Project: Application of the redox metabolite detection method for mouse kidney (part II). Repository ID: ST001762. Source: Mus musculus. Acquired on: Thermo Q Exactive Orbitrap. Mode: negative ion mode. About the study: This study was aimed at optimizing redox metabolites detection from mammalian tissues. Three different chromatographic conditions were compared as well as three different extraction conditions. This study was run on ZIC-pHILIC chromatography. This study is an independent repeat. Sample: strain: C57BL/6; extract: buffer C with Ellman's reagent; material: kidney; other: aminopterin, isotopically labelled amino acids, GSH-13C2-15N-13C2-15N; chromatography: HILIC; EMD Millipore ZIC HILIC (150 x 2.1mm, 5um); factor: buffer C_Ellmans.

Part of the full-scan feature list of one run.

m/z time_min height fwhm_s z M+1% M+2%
291.957 3.46 1.0e6 12 - - -
426.913 3.46 9.2e5 9 - - -
228.951 3.48 3.2e7 23 1 6 -
122.991 3.48 2.7e7 9 - - -
155.966 3.48 2.1e6 19 - - -
138.986 3.51 1.1e8 6 - - -
822.914 3.51 3.2e6 12 1 32 -
382.948 3.51 1.6e6 15 - - -
168.984 3.51 1.0e6 12 - - -
268.046 3.53 1.8e6 19 - - -
212.965 3.53 3.9e6 22 - - -
230.947 3.53 3.3e6 16 - - -
153.988 3.53 1.3e6 13 - - -
127.972 3.56 1.0e6 7 - - -
394.987 3.58 2.8e6 9 1 26 -
394.944 3.58 4.7e6 7 - - -
229.975 3.58 1.4e6 7 - - -
156.966 3.58 1.3e6 19 - - -
259.970 3.58 1.2e6 3 - - -
289.954 3.60 2.6e6 23 - - -
352.971 3.60 2.1e6 10 - - -
94.996 3.60 1.6e6 10 - - -
794.941 3.60 1.5e6 4 - - -
155.992 3.60 1.2e6 7 - - -
229.998 3.60 9.2e5 5 - - -
262.977 3.63 1.3e6 6 - - -
257.943 3.63 1.1e6 4 - - -
258.028 3.63 1.1e6 4 - - -
258.094 3.63 1.0e6 9 - - -
394.755 3.63 9.8e5 4 - - -
82.996 3.65 2.4e6 19 - - -
112.987 3.65 1.5e6 12 - - -
308.989 3.65 9.7e5 4 - - -
201.992 3.68 2.3e6 7 - - -
257.870 3.68 1.5e6 9 - - -
129.019 3.68 1.4e6 7 - - -
259.962 3.68 1.3e6 6 - - -
286.971 3.70 1.1e6 7 - - -
394.944 3.70 8.4e6 10 - - -
198.002 3.70 2.2e6 10 - - -
184.023 3.70 2.2e6 7 - - -
395.174 3.70 1.7e6 4 - - -
241.974 3.70 1.7e6 14 - - -
258.011 3.73 3.1e6 4 - - -
111.994 3.73 2.3e6 17 - - -
352.971 3.75 4.2e6 4 - - -
416.948 3.75 4.1e6 5 - - -
257.943 3.75 1.7e6 4 - - -
229.016 3.77 2.2e6 12 - - -
309.984 3.77 1.6e6 6 - - -
134.007 3.80 3.5e6 22 - - -
233.977 3.80 2.1e6 3 - - -
122.991 3.82 9.2e7 17 - - -
258.028 3.82 3.4e6 13 - - -
112.987 3.82 2.5e6 6 - - -
168.046 3.82 2.4e6 12 - - -
257.939 3.82 2.3e6 4 - - -
257.963 3.85 9.5e6 8 - - -
201.992 3.85 4.1e6 7 - - -
231.995 3.85 2.0e6 7 - - -
197.977 3.87 1.2e7 39 2 23 -
394.931 3.87 4.1e6 8 - - -
153.989 3.87 3.5e6 14 - - -
257.873 3.87 2.1e6 16 - - -
262.977 3.87 1.8e6 10 - - -
395.995 3.87 1.6e6 20 - - -
258.008 3.89 4.1e6 20 - - -
395.015 3.89 2.3e6 12 - - -
305.979 3.89 1.8e6 9 - - -
308.990 3.89 1.5e6 13 - - -
257.955 3.91 1.7e6 10 - - -
110.991 3.92 4.9e7 33 - - -
227.005 3.92 2.8e7 36 - - -
135.986 3.92 7.4e6 42 - - -
232.986 3.92 7.1e6 19 - - -
124.987 3.92 5.8e6 36 - - -
201.002 3.92 4.4e6 26 - - -
258.016 3.92 2.1e6 3 - - -
154.985 3.94 1.9e7 45 - - -
215.995 3.94 8.6e6 32 - - -
138.992 3.94 3.8e6 13 - - -
261.990 3.94 3.1e6 4 - - -
202.987 3.94 2.8e6 7 - - -
200.018 3.97 3.7e7 38 - - -
140.982 3.97 2.7e7 26 - - -
257.871 3.97 3.6e6 13 - - -
245.982 3.97 3.5e6 4 - - -
233.986 3.97 2.7e6 4 - - -
257.951 3.97 2.5e6 10 - - -
94.996 3.97 2.1e6 6 - - -
203.995 3.99 1.3e7 38 - - -
257.959 3.99 6.7e6 4 - - -
151.981 3.99 6.4e6 32 - - -
197.982 3.99 5.6e6 35 - - -
162.002 3.99 5.5e6 36 - - -
184.023 3.99 3.4e6 10 - - -
168.045 3.99 3.0e6 6 - - -
233.977 3.99 2.4e6 6 - - -
275.979 4.01 9.3e7 39 1 12 12
260.980 4.01 5.5e7 37 - - -
394.938 4.01 1.5e7 23 - - -
274.980 4.01 1.3e7 29 - - -
243.985 4.01 3.9e6 4 - - -
205.974 4.01 3.8e6 20 - - -
258.095 4.01 2.8e6 9 - - -
234.969 4.01 2.6e6 13 - - -
241.974 4.01 2.5e6 22 - - -
258.020 4.01 2.2e6 4 - - -
152.989 4.04 3.8e8 43 - - -
177.979 4.04 6.2e6 23 - - -
139.985 4.04 5.3e6 33 - - -
174.002 4.04 4.3e6 38 - - -
229.016 4.04 3.8e6 4 - - -
255.233 4.04 1.5e6 6 - - -
122.991 4.06 9.9e7 25 1 7 -
350.975 4.06 4.8e7 13 1 17 -
394.992 4.06 1.4e7 38 - - -
258.000 4.06 1.4e7 35 - - -
307.989 4.06 1.4e7 35 - - -
261.973 4.06 1.2e7 25 - - -
199.983 4.06 8.8e6 36 - - -
275.972 4.06 8.0e6 36 - - -
233.981 4.06 7.1e6 22 - - -
201.021 4.06 5.9e6 17 - - -
232.993 4.06 5.8e6 23 - - -
257.955 4.06 4.2e6 9 - - -
259.970 4.06 3.2e6 13 - - -
305.979 4.06 1.4e6 7 - - -
257.996 4.08 3.2e7 36 - - -
153.997 4.09 6.8e7 40 1 7 -
232.974 4.09 2.5e7 34 - - -
228.013 4.09 2.0e7 35 - - -
198.990 4.09 1.3e7 40 - - -
138.020 4.09 1.1e7 35 - - -
87.883 4.09 4.4e6 32 - - -
123.986 4.09 4.3e6 23 - - -
189.979 4.09 2.8e6 7 - - -
228.008 4.09 2.8e6 13 - - -
321.985 4.09 2.7e6 9 - - -
257.981 4.11 4.7e9 38 1 14 9
394.965 4.11 2.4e9 43 1 16 8
138.986 4.11 6.6e8 39 1 6 -
229.987 4.11 4.6e8 38 1 15 10
790.942 4.11 1.8e8 33 - - -
196.979 4.11 1.6e8 40 2 13 -
306.985 4.11 1.0e8 36 - - -
273.976 4.11 8.9e7 36 - - -
303.974 4.11 6.9e7 35 1 14 11
792.939 4.11 4.3e7 32 - - -
261.980 4.11 3.4e7 36 - - -
199.010 4.11 2.4e7 36 - - -
213.992 4.11 1.9e7 38 1 20 -
107.991 4.11 1.9e7 49 - - -
124.994 4.11 1.5e7 48 - - -
244.973 4.11 9.8e6 33 - - -
159.985 4.11 9.8e6 32 - - -
171.015 4.11 7.3e6 27 - - -
87.885 4.11 5.4e6 29 - - -
794.939 4.11 4.8e6 26 - - -
98.743 4.11 4.3e6 43 - - -
352.971 4.11 4.1e6 9 - - -
226.009 4.11 4.0e6 15 - - -
245.982 4.11 2.8e6 9 - - -
261.517 4.13 3.1e6 38 - - -
169.992 4.13 1.6e8 40 1 7 5
197.987 4.13 1.6e8 40 - - -
242.982 4.13 2.2e7 36 - - -
204.979 4.13 8.8e6 38 - - -
212.018 4.13 3.4e6 12 - - -
94.996 4.13 2.9e6 7 - - -
308.989 4.13 2.8e6 10 - - -
286.971 4.13 2.6e6 6 - - -
87.996 4.13 2.1e6 7 - - -
308.981 4.15 1.1e7 32 - - -
791.945 4.16 6.3e7 33 - - -
257.993 4.16 2.4e7 12 - - -
257.963 4.16 1.3e7 20 - - -
230.981 4.16 1.1e7 23 - - -
216.979 4.16 9.0e6 32 - - -
258.004 4.16 6.9e6 18 - - -
398.956 4.16 4.5e6 23 - - -
395.007 4.16 2.9e6 6 - - -
261.510 4.18 2.2e6 39 - - -
153.992 4.18 2.7e7 42 - - -
793.942 4.18 1.3e7 29 - - -
205.986 4.18 1.2e7 39 - - -
394.986 4.18 9.6e6 14 - - -
225.997 4.18 6.2e6 10 - - -
228.979 4.18 5.4e6 9 - - -
106.996 4.18 2.2e6 6 - - -
172.023 4.21 1.6e7 38 - - -
217.987 4.21 6.7e6 35 - - -
256.974 4.21 6.2e6 3 - - -
398.967 4.21 5.4e6 16 - - -
164.989 4.21 4.9e6 22 - - -
175.010 4.21 4.9e6 38 - - -
262.983 4.21 4.4e6 27 - - -
233.977 4.21 3.0e6 9 - - -
141.985 4.21 2.9e6 9 - - -
155.993 4.21 2.5e6 9 - - -
